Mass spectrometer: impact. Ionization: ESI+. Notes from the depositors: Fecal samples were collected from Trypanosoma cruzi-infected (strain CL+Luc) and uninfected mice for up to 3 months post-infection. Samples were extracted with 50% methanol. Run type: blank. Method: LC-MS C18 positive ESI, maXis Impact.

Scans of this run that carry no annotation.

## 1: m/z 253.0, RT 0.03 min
169.9 : 4
175.0 : 3
198.9 : 14
203.9 : 3
213.9 : 3
216.9 : 20
235.0 : 100
236.0 : 8
237.0 : 4
253.0 : 24

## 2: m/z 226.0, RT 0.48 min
85.0 : 8
98.0 : 8
105.0 : 5
139.0 : 11
141.0 : 7
157.0 : 24
175.0 : 100
176.0 : 6
177.0 : 8
185.0 : 62
203.0 : 11
203.9 : 11

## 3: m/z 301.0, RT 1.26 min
85.0 : 6
107.1 : 8
108.1 : 13
169.1 : 10
185.1 : 36
186.1 : 100
187.1 : 6
194.9 : 6
204.0 : 6
212.9 : 16
221.1 : 55
222.1 : 10
223.1 : 18
230.9 : 33
248.9 : 19
260.9 : 11
261.9 : 10
263.9 : 8
267.0 : 20
267.9 : 7
297.9 : 6

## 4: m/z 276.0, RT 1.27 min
85.0 : 3
169.9 : 4
195.0 : 2
198.9 : 13
203.9 : 3
212.9 : 4
213.9 : 3
216.9 : 21
218.9 : 2
235.0 : 100
236.0 : 9
237.0 : 5
248.9 : 6
253.0 : 30
254.0 : 5
267.0 : 3

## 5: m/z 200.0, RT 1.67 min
107.0 : 6
123.0 : 4
129.0 : 5
139.0 : 21
141.0 : 14
151.0 : 6
157.0 : 33
159.0 : 57
175.0 : 93
176.0 : 8
177.0 : 100
178.0 : 5
179.0 : 6
185.0 : 5
193.0 : 8
195.0 : 39

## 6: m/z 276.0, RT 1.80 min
85.0 : 2
134.9 : 3
158.9 : 3
183.9 : 3
198.9 : 8
213.9 : 4
216.9 : 17
218.9 : 2
235.0 : 100
236.0 : 11
237.0 : 7
248.9 : 3
253.0 : 27
254.0 : 2
255.0 : 3

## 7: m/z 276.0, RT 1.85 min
198.9 : 10
201.9 : 2
203.9 : 3
212.9 : 3
213.9 : 3
216.9 : 18
218.0 : 3
230.9 : 4
234.9 : 2
235.0 : 100
236.0 : 11
237.0 : 8
248.9 : 2
253.0 : 28
254.0 : 4
258.0 : 2
267.0 : 3

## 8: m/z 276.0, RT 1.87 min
85.0 : 3
169.9 : 3
171.0 : 3
198.9 : 10
201.9 : 2
216.9 : 19
218.9 : 2
232.9 : 3
235.0 : 100
236.0 : 7
237.0 : 6
248.9 : 2
253.0 : 24
254.0 : 2
267.0 : 3

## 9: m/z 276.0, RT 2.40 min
198.9 : 8
213.9 : 3
216.9 : 14
218.9 : 3
235.0 : 100
236.0 : 14
237.0 : 5
248.9 : 3
253.0 : 23
254.0 : 2
255.0 : 2
258.0 : 3

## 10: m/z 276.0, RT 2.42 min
85.0 : 3
153.0 : 2
183.9 : 2
198.9 : 13
200.9 : 3
201.9 : 2
213.9 : 3
216.9 : 17
217.9 : 2
218.9 : 2
230.9 : 3
235.0 : 100
236.0 : 9
237.0 : 7
248.9 : 3
253.0 : 31
255.0 : 2

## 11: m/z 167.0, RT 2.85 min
85.0 : 100
103.0 : 18
120.1 : 4
121.0 : 6
126.0 : 5
139.0 : 5

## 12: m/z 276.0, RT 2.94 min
169.9 : 3
198.9 : 8
213.9 : 3
216.9 : 19
235.0 : 100
236.0 : 9
237.0 : 4
253.0 : 28

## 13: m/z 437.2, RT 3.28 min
218.0 : 4
228.0 : 4
246.0 : 10
332.9 : 3
338.9 : 3
350.9 : 6
354.9 : 4
360.9 : 3
368.9 : 7
369.9 : 3
378.9 : 11
396.9 : 6
437.2 : 100

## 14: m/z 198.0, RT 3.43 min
97.0 : 4
107.0 : 8
117.0 : 5
121.0 : 9
123.0 : 7
125.0 : 8
139.0 : 19
141.0 : 8
151.0 : 4
157.0 : 37
158.0 : 5
159.0 : 34
171.0 : 4
175.0 : 100
176.0 : 4
177.0 : 88
195.0 : 28

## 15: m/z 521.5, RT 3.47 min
133.1 : 28
169.0 : 33
329.5 : 24
339.5 : 99
348.5 : 45
386.5 : 61
395.5 : 74
404.5 : 26
424.5 : 23
442.5 : 98
443.0 : 32
451.5 : 100
454.0 : 30
454.9 : 43
498.5 : 62
499.0 : 28
507.5 : 47

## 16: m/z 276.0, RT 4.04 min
198.9 : 11
213.9 : 3
216.9 : 19
218.9 : 3
235.0 : 100
236.0 : 7
237.0 : 9
253.0 : 31
254.0 : 4
258.0 : 2

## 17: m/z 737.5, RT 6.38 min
737.5 : 100

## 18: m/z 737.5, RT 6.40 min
737.4 : 3
737.5 : 100

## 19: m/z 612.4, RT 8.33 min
117.1 : 8
233.2 : 6
612.4 : 100

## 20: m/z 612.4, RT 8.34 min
117.1 : 7
175.1 : 5
612.3 : 5
612.4 : 100

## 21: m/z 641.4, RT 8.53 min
117.1 : 6
641.4 : 100

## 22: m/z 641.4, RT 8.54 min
117.1 : 7
175.1 : 5
331.2 : 4
641.4 : 100

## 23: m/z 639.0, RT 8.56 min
175.1 : 89
233.2 : 60
637.4 : 100

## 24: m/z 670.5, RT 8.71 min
117.1 : 8
670.5 : 100

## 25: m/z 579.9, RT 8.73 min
87.1 : 100
559.4 : 31
559.9 : 33

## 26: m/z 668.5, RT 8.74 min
117.1 : 100
175.1 : 58
233.2 : 81

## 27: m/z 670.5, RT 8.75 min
117.1 : 4
175.1 : 4
670.5 : 100

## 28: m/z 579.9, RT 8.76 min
87.0 : 100
559.4 : 41

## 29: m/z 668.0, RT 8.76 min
117.1 : 100
175.1 : 92
233.2 : 65
666.4 : 59

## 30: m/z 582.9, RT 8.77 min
87.0 : 25
559.4 : 6
560.4 : 6
582.9 : 100

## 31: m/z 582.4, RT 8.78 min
87.1 : 18
559.4 : 8
582.4 : 100

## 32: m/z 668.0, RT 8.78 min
117.1 : 90
175.1 : 100

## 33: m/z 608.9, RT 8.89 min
87.0 : 100

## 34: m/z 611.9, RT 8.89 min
87.0 : 26
261.2 : 6
588.4 : 8
588.9 : 10
611.9 : 100

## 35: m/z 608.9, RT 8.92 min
87.0 : 100
145.1 : 22
203.1 : 27
542.7 : 23
588.4 : 34
588.9 : 26

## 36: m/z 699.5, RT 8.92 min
117.1 : 5
175.1 : 6
184.1 : 19
233.2 : 4
389.2 : 5
505.3 : 5
696.0 : 6
696.2 : 5
696.5 : 9
699.4 : 5
699.5 : 100

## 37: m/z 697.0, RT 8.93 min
117.1 : 100
175.1 : 61
186.1 : 24
233.2 : 21
371.3 : 26
697.0 : 26

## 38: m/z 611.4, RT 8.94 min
87.0 : 17
203.1 : 4
475.3 : 3
588.4 : 7
611.4 : 100

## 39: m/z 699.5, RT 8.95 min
117.1 : 12
175.1 : 7
184.1 : 14
291.2 : 3
313.2 : 4
389.3 : 3
696.5 : 5
699.5 : 100

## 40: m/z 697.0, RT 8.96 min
117.1 : 55
175.1 : 100
695.2 : 26
696.7 : 28

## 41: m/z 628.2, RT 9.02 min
73.1 : 7
149.0 : 10
167.1 : 8
223.1 : 55
224.1 : 9
225.0 : 23
267.0 : 7
281.1 : 11
285.0 : 39
286.0 : 12
287.0 : 7
299.1 : 50
300.1 : 18
301.1 : 9
355.1 : 100
356.1 : 33
357.1 : 15
359.0 : 26
360.0 : 8
371.1 : 22
372.1 : 7
429.1 : 12

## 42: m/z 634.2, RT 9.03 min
87.0 : 8
117.1 : 6
203.1 : 8
223.1 : 8
224.1 : 7
227.0 : 6
287.0 : 10
299.1 : 9
300.1 : 10
355.1 : 6
356.1 : 8
357.0 : 6
357.1 : 15
358.1 : 21
359.1 : 9
360.0 : 7
361.0 : 9
554.4 : 7
631.4 : 10
634.2 : 100

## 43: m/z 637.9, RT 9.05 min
87.0 : 76
184.9 : 13
203.1 : 16
227.0 : 16
261.2 : 14
438.3 : 13
617.9 : 17
618.4 : 13
634.2 : 12
635.1 : 100
636.2 : 59
637.7 : 32
637.9 : 32
638.2 : 22

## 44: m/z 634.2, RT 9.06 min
87.0 : 44
157.1 : 13
203.1 : 10
225.1 : 15
300.1 : 11
356.1 : 9
357.1 : 17
358.1 : 13
438.3 : 12
631.4 : 16
634.1 : 100

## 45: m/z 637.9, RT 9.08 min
87.0 : 100
117.1 : 10
203.1 : 15
227.0 : 8
341.2 : 13
417.2 : 9
460.8 : 8
584.4 : 8
617.4 : 20
617.9 : 22
634.2 : 13
635.2 : 59
636.1 : 41
637.7 : 21
637.9 : 12

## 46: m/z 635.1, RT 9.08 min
87.0 : 14
145.1 : 3
203.1 : 5
358.1 : 4
359.1 : 4
380.2 : 4
633.2 : 100
635.2 : 34

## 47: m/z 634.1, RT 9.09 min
87.0 : 37
117.1 : 13
157.1 : 7
225.1 : 7
233.2 : 7
285.0 : 7
287.0 : 11
301.1 : 10
302.1 : 8
355.1 : 8
356.1 : 8
358.1 : 6
359.1 : 12
373.1 : 7
380.2 : 7
460.8 : 7
631.4 : 15
634.2 : 100

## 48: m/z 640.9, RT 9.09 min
87.0 : 19
203.1 : 6
417.2 : 3
475.3 : 4
617.4 : 7
617.9 : 3
637.4 : 7
637.7 : 11
637.9 : 5
638.1 : 3
638.2 : 4
640.9 : 100

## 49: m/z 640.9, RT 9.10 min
87.0 : 28
117.1 : 4
203.1 : 7
417.2 : 5
460.8 : 6
475.3 : 3
533.3 : 3
617.4 : 9
617.9 : 9
618.4 : 3
637.4 : 5
637.7 : 6
637.9 : 7
640.9 : 100

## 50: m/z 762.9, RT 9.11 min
99.1 : 58
108.1 : 40
117.1 : 100
157.1 : 79
175.1 : 56
186.1 : 53
233.2 : 59
313.2 : 45
380.3 : 44
409.3 : 75
409.8 : 40
438.3 : 99
447.3 : 82
467.3 : 45
467.8 : 41
496.3 : 86
505.3 : 71
525.4 : 62
554.4 : 57
563.4 : 62
679.5 : 85
737.5 : 53

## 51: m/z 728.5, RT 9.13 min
115.1 : 5
117.1 : 16
175.1 : 3
233.2 : 3
447.3 : 3
542.5 : 4
563.4 : 4
666.5 : 3
667.5 : 3
728.5 : 100

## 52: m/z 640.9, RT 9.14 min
87.0 : 29
203.1 : 5
528.8 : 5
617.4 : 13
617.9 : 6
637.4 : 8
637.7 : 13
637.9 : 7
640.9 : 7
640.9 : 100

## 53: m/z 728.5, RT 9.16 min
87.1 : 4
108.1 : 4
117.1 : 11
157.1 : 4
175.1 : 8
186.1 : 4
233.2 : 3
389.3 : 6
543.5 : 4
621.4 : 5
666.5 : 4
728.5 : 100

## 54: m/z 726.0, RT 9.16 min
115.1 : 27
117.1 : 100
157.1 : 24
175.1 : 25
233.2 : 34
389.3 : 23
542.5 : 26

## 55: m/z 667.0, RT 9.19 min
87.1 : 100
117.1 : 24
145.1 : 19
203.1 : 24
663.5 : 22

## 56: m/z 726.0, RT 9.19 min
117.1 : 52
175.1 : 100
331.2 : 35
666.5 : 56

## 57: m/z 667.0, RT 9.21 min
87.0 : 100
99.1 : 22
117.1 : 24
175.1 : 22
203.1 : 22
261.2 : 16
341.2 : 16
646.4 : 48
646.9 : 17
647.4 : 13
663.4 : 17

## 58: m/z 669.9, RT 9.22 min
87.0 : 25
115.1 : 3
184.9 : 3
203.1 : 4
417.2 : 4
431.3 : 3
447.3 : 3
475.3 : 3
496.3 : 3
646.4 : 3
646.9 : 2
666.5 : 3
669.8 : 4
669.9 : 100
670.3 : 3

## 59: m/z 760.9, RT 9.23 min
87.1 : 48
115.1 : 50
117.1 : 98
175.1 : 95
186.1 : 43
380.3 : 58
389.3 : 65
409.3 : 44
409.8 : 37
438.3 : 50
438.8 : 40
447.3 : 50
467.3 : 68
496.3 : 100
505.3 : 65
525.4 : 70
554.9 : 44
563.4 : 55
621.4 : 59
737.5 : 56
757.5 : 100
758.0 : 97

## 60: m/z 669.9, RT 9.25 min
87.0 : 28
108.1 : 3
115.1 : 3
117.1 : 6
203.1 : 4
284.8 : 3
341.2 : 4
359.2 : 3
417.3 : 6
475.3 : 4
496.3 : 3
534.3 : 3
646.4 : 9
646.9 : 9
647.4 : 4
649.4 : 4
668.4 : 3
669.9 : 100

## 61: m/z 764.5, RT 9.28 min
117.1 : 20
157.1 : 11
175.1 : 16
233.2 : 10
380.3 : 12
389.3 : 14
409.3 : 20
438.3 : 16
447.3 : 18
467.3 : 21
467.8 : 10
496.3 : 13
505.3 : 15
563.4 : 17
583.4 : 12
612.4 : 17
621.4 : 14
679.5 : 11
737.5 : 20
764.2 : 98
764.5 : 100
764.9 : 71

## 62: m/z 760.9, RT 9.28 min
99.1 : 9
117.1 : 22
157.1 : 10
175.1 : 20
389.3 : 9
409.3 : 16
438.3 : 16
447.3 : 15
467.3 : 23
467.8 : 15
496.3 : 14
505.3 : 13
525.4 : 12
554.4 : 16
563.4 : 12
621.4 : 9
679.5 : 10
737.5 : 17
757.5 : 100
758.0 : 78
758.5 : 50
759.0 : 18

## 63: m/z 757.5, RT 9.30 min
99.1 : 10
115.1 : 9
117.1 : 31
175.1 : 21
186.1 : 7
233.2 : 10
331.2 : 8
389.3 : 10
409.3 : 12
438.3 : 10
447.3 : 15
467.3 : 11
467.8 : 9
496.3 : 12
505.3 : 13
525.4 : 8
563.4 : 9
583.4 : 9
621.4 : 9
679.5 : 8
737.5 : 13
757.5 : 100
